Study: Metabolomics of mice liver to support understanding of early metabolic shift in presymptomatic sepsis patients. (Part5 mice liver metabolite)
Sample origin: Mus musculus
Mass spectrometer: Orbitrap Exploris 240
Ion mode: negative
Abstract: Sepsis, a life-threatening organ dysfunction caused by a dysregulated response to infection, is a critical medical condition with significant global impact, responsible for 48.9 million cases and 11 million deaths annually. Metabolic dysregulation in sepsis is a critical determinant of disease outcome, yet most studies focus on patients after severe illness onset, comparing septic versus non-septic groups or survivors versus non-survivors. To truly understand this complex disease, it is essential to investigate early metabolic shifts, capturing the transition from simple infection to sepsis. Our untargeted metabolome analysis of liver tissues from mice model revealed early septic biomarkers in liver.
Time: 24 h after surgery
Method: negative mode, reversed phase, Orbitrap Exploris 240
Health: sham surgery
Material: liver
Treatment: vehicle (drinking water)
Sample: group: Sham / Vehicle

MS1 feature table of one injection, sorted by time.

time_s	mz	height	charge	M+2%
620	654.805	3.7e4	-	-
620	218.952	3.5e4	-	-
621	320.833	3.9e4	-	-
621	223.901	1.4e5	-	-
621	384.874	3.3e4	-	-
621	766.694	3.2e4	-	-
622	357.922	4.4e4	-	-
622	176.949	4.2e4	-	-
622	152.978	3.5e4	-	-
622	204.974	3.2e4	-	-
623	489.825	4.4e4	-	-
623	236.879	3.5e4	-	-
623	669.749	3.8e4	-	-
623	209.919	3.6e4	-	-
623	261.881	3.3e4	-	-
625	102.934	6.2e4	-	-
625	256.920	3.7e4	-	-
625	271.874	4.2e4	-	-
625	403.849	3.4e4	-	-
625	468.816	3.2e4	-	-
626	191.946	3.2e4	-	-
627	127.942	5.2e4	-	-
627	550.799	3.9e4	-	-
627	158.939	3.6e4	-	-
627	186.934	3.4e4	-	-
627	187.098	3.4e4	-	-
629	464.163	3.9e4	-	-
629	288.936	3.7e4	-	-
629	320.833	3.4e4	-	-
629	102.957	3.3e4	-	-
629	507.876	3.2e4	-	-
629	219.951	1.1e5	-	-
629	149.004	4.0e4	-	-
629	218.952	3.8e4	-	-
629	544.818	3.5e4	-	-
629	488.779	3.4e4	-	-
630	166.994	3.8e4	-	-
631	147.947	4.5e4	-	-
631	238.858	3.7e4	-	-
631	285.853	3.5e4	-	-
631	437.814	3.4e4	-	-
631	462.878	8.4e4	-	-
631	325.906	4.2e4	-	-
632	365.884	4.2e4	-	-
632	538.800	3.6e4	-	-
633	667.703	3.9e4	-	-
633	417.849	3.3e4	-	-
633	306.908	3.2e4	-	-
633	327.906	4.7e4	-	-
634	102.934	7.0e4	-	-
634	162.934	3.5e4	-	-
634	221.842	3.3e4	-	-
634	248.922	3.3e4	-	-
635	469.284	1.5e5	1	-
635	308.864	4.5e4	-	-
635	766.694	3.3e4	-	-
636	348.839	3.8e4	-	-
636	235.919	3.6e4	-	-
636	321.872	3.2e4	-	-
637	241.914	5.7e4	-	-
637	271.874	4.4e4	-	-
637	463.891	3.5e4	-	-
637	171.947	3.3e4	-	-
637	450.842	3.7e4	-	-
637	617.767	3.6e4	-	-
637	124.891	3.6e4	-	-
637	276.896	3.3e4	-	-
638	793.690	3.6e4	-	-
638	426.104	3.6e4	-	-
638	394.817	3.4e4	-	-
638	314.848	3.4e4	-	-
639	488.808	3.3e4	-	-
639	102.934	6.5e4	-	-
639	170.833	3.5e4	-	-
639	384.874	3.2e4	-	-
640	511.829	7.5e4	-	-
640	544.819	3.9e4	-	-
640	464.163	3.3e4	-	-
640	515.823	1.6e5	-	-
640	223.901	1.2e5	-	-
640	191.932	5.2e4	-	-
640	500.784	4.1e4	-	-
640	192.890	3.7e4	-	-
642	342.825	3.5e4	-	-
642	306.859	3.3e4	-	-
642	513.311	9.7e4	-	-
642	294.869	4.8e4	-	-
642	464.803	4.0e4	-	-
642	516.823	3.9e4	-	-
643	159.887	3.9e4	-	-
643	274.960	3.4e4	-	-
644	318.798	4.1e4	-	-
644	522.776	3.8e4	-	-
644	219.951	1.2e5	-	-
644	102.934	7.3e4	-	-
644	325.907	3.7e4	-	-
645	223.901	1.0e5	-	-
645	657.749	4.5e4	-	-
645	146.884	4.2e4	-	-
645	346.863	3.8e4	-	-
